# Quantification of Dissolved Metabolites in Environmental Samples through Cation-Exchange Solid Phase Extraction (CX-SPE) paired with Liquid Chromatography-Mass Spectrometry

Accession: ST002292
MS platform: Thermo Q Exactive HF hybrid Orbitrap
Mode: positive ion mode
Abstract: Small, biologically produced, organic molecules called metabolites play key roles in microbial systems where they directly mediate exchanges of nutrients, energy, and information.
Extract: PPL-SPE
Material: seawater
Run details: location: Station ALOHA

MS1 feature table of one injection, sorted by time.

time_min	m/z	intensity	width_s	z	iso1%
15.03	322.826	1.8e4	23	-	-
15.07	204.913	1.7e5	392	-	-
15.07	346.844	2.9e4	20	-	-
15.08	376.008	2.6e4	31	-	-
15.08	222.879	2.4e4	35	-	-
15.08	360.868	1.9e4	47	-	-
15.16	193.095	3.1e4	82	-	-
15.20	288.883	1.7e4	28	-	-
15.23	313.996	1.9e4	95	-	-
15.25	250.051	5.4e4	94	-	-
15.33	78.956	3.9e4	391	-	-
15.39	120.056	3.5e4	23	-	-
15.39	213.094	1.6e4	13	-	-
15.41	112.062	7.3e4	14	-	-
15.41	70.041	1.9e4	23	-	-
15.41	85.051	1.8e4	12	-	-
15.44	121.966	2.0e4	141	-	-
15.48	97.051	1.9e4	18	-	-
15.51	207.018	3.8e4	85	-	-
15.51	108.045	1.6e4	19	-	-
15.53	405.200	3.9e4	65	-	-
15.53	245.079	2.3e4	98	-	-
15.53	164.107	1.8e4	235	-	-
15.53	209.013	1.6e4	75	-	-
15.57	477.215	2.9e4	29	-	-
15.62	139.988	4.8e4	98	-	-
15.62	230.916	2.1e4	72	-	-
15.64	193.002	4.0e4	71	-	-
15.64	214.984	1.7e4	97	-	-
15.66	208.934	2.4e4	73	-	-
15.66	150.091	1.8e4	68	-	-
15.72	141.983	1.9e4	73	-	-
15.79	178.986	3.4e4	85	-	-
15.87	115.964	1.8e4	102	-	-
15.87	164.971	1.7e4	92	-	-
16.04	250.025	1.9e4	87	-	-
16.05	97.051	1.8e4	17	-	-
16.13	137.071	1.7e4	318	-	-
16.20	184.889	3.2e4	24	-	-
16.25	165.071	2.1e4	82	-	-
16.25	86.097	1.7e4	179	-	-
16.28	105.045	6.1e4	65	-	-
16.30	126.970	2.5e4	125	-	-
16.30	203.139	1.8e4	22	-	-
16.35	105.045	5.7e4	34	-	-
16.46	304.900	2.5e4	189	-	-
16.48	166.975	3.1e4	387	-	-
16.60	94.046	9.3e4	556	-	-
16.71	120.056	3.4e4	19	-	-
16.71	130.098	1.7e4	111	-	-
16.73	112.062	7.3e4	14	-	-
16.76	75.100	8.8e4	516	-	-
16.84	221.017	4.6e4	375	-	-
16.84	133.097	3.7e4	57	-	-
16.84	396.917	2.8e4	129	-	-
16.99	180.109	1.7e4	225	-	-
17.29	400.888	5.5e4	281	-	-
17.37	344.892	2.5e4	231	-	-
17.37	266.915	2.3e4	177	-	-
17.44	212.033	4.6e4	387	-	-
17.45	126.078	2.4e4	136	-	-
17.47	382.877	2.9e4	145	-	-
17.47	278.903	2.6e4	201	-	-
17.57	150.091	1.9e4	138	-	-
17.60	212.075	3.3e4	22	-	-
17.68	104.107	4.6e4	49	-	-
17.68	422.869	3.4e4	267	-	-
17.68	256.984	1.9e4	326	-	-
17.85	404.859	1.8e4	181	-	-
17.93	244.933	3.1e4	261	-	-
18.01	97.051	2.5e4	23	-	-
18.03	112.062	7.8e4	14	-	-
18.03	120.056	3.6e4	16	-	-
18.03	85.051	2.0e4	22	-	-
18.06	70.041	2.4e4	18	-	-
18.06	95.044	1.8e4	267	-	-
18.14	322.911	3.7e4	182	-	-
18.16	164.007	9.1e4	709	-	-
18.19	155.087	4.5e4	393	-	-
18.21	189.020	2.3e4	150	-	-
18.26	176.139	1.7e4	373	-	-
18.57	270.129	1.7e4	52	-	-
18.67	148.061	3.6e4	42	-	-
18.77	286.859	1.8e4	213	-	-
18.82	197.017	5.2e4	363	-	-
18.97	198.001	7.9e4	382	-	-
18.97	179.990	2.3e4	258	-	-
18.98	280.984	1.8e4	228	-	-
19.00	378.901	2.2e4	210	-	-
19.03	296.052	2.4e4	118	-	-
19.08	256.059	2.1e4	311	-	-
19.13	297.960	3.3e4	297	-	-
19.15	140.959	2.8e4	390	-	-
19.21	180.160	1.7e4	304	-	-
19.33	351.938	2.8e4	186	-	-
19.36	202.180	2.0e4	520	-	-
19.53	218.936	2.3e4	301	-	-
19.61	144.043	2.1e4	341	-	-
19.61	82.946	1.9e4	332	-	-
19.81	452.881	3.0e4	249	-	-
19.82	175.119	4.3e4	31	-	-
19.82	188.942	3.0e4	182	-	-
19.86	362.023	2.2e4	172	-	-
20.12	290.884	2.2e4	167	-	-
20.17	184.920	2.3e4	248	-	-
20.18	122.970	1.7e4	246	-	-
20.20	143.048	4.6e4	353	-	-
20.22	112.062	5.6e4	21	-	-
20.22	80.948	4.5e4	387	-	-
20.23	166.046	3.6e4	181	-	-
20.23	70.041	1.7e4	32	-	-
20.27	97.051	1.7e4	15	-	-
20.37	208.934	1.9e4	187	-	-
20.40	187.945	3.2e4	179	-	-
20.40	438.842	3.0e4	121	-	-
20.41	130.958	1.9e4	253	-	-
20.41	84.012	1.9e4	338	-	-
20.56	140.972	2.1e4	183	-	-
20.58	374.904	5.5e4	257	-	-
20.58	164.930	2.3e4	207	-	-
20.58	476.842	2.0e4	181	-	-
20.58	163.033	2.0e4	136	-	-
20.61	375.937	3.1e4	284	-	-
20.73	380.900	2.0e4	209	-	-
20.84	96.958	3.3e4	187	-	-
20.84	115.964	1.9e4	146	-	-
20.84	124.004	1.8e4	259	-	-
20.86	174.001	2.4e4	268	-	-
20.86	240.918	2.0e4	238	-	-
20.86	360.867	1.7e4	338	-	-
20.89	136.950	1.8e4	150	-	-
20.91	230.916	2.6e4	172	-	-
20.92	84.056	1.5e5	268	-	-
20.92	112.062	5.5e4	22	-	-
20.92	116.002	2.7e4	182	-	-
20.92	285.229	1.8e4	373	-	-
20.94	228.934	1.7e4	184	-	-
21.02	100.025	1.1e5	281	-	-
21.02	318.901	3.9e4	163	-	-
21.02	186.912	3.1e4	128	-	-
21.02	97.051	1.9e4	26	-	-
21.02	252.025	1.8e4	383	-	-
21.02	123.007	1.8e4	284	-	-
21.04	226.905	2.4e4	212	-	-
21.04	288.883	1.7e4	217	-	-
21.07	376.849	2.4e4	97	-	-
21.08	125.038	1.6e5	521	-	-
21.08	296.926	3.4e4	232	-	-
21.08	151.035	2.4e4	238	-	-
21.08	300.885	2.4e4	349	-	-
21.08	380.875	2.3e4	122	-	-
21.10	85.051	1.9e4	35	-	-
21.15	226.937	1.0e5	221	-	-
21.15	250.892	3.9e4	226	-	-
21.16	223.977	2.0e4	82	-	-
21.18	202.934	2.1e4	205	-	-
21.23	184.075	1.7e4	97	-	-
21.23	332.869	1.7e4	122	-	-
21.25	119.040	9.0e4	330	-	-
21.25	165.067	6.5e4	490	-	-
21.25	222.911	5.0e4	181	-	-
21.25	296.918	3.4e4	187	-	-
21.25	274.944	1.8e4	132	-	-
21.26	124.041	1.4e5	494	-	-
21.26	122.007	1.2e5	363	-	-
21.26	181.034	8.9e4	292	-	-
21.28	102.013	4.9e4	307	-	-
21.28	262.904	2.2e4	126	-	-
21.30	179.060	2.9e4	151	-	-
21.31	118.035	2.1e4	129	-	-
21.31	83.015	1.7e4	172	-	-
21.33	161.050	1.3e5	291	-	-
21.33	166.065	8.8e4	494	-	-
21.33	340.882	5.0e4	187	-	-
21.33	137.050	3.0e4	165	-	-
21.33	398.872	1.9e4	76	-	-
21.34	182.078	8.6e4	272	-	-
21.36	159.062	2.5e4	81	-	-
21.36	102.022	2.1e4	182	-	-
21.36	203.956	2.1e4	138	-	-
21.36	212.212	1.8e4	360	-	-
21.39	274.910	1.3e5	212	-	-
21.39	270.885	7.2e4	250	-	-
21.39	202.922	6.4e4	166	-	-
21.41	120.024	9.0e4	286	1	12
21.41	310.877	5.4e4	205	-	-
21.41	464.844	2.3e4	125	-	-
21.41	418.893	2.2e4	236	-	-
21.41	146.926	1.8e4	241	-	-
21.43	180.044	7.5e4	304	-	-
21.43	142.052	4.4e4	249	-	-
21.43	162.929	4.1e4	167	-	-
21.43	292.876	3.1e4	209	-	-
21.43	218.949	2.3e4	214	-	-
21.43	464.883	1.7e4	42	-	-
21.44	358.881	2.7e4	80	-	-
21.47	61.062	5.2e4	611	-	-
21.47	157.029	2.7e4	191	-	-
21.52	158.092	1.5e5	4	-	-
21.52	96.081	1.3e5	4	-	-
21.52	139.087	1.2e5	4	-	-
21.52	170.093	1.2e5	7	-	-
21.52	86.084	1.2e5	6	-	-
21.52	141.113	9.3e4	9	-	-
21.52	145.097	9.2e4	5	-	-
21.52	195.124	7.7e4	5	-	-
21.52	151.087	4.8e4	6	-	-
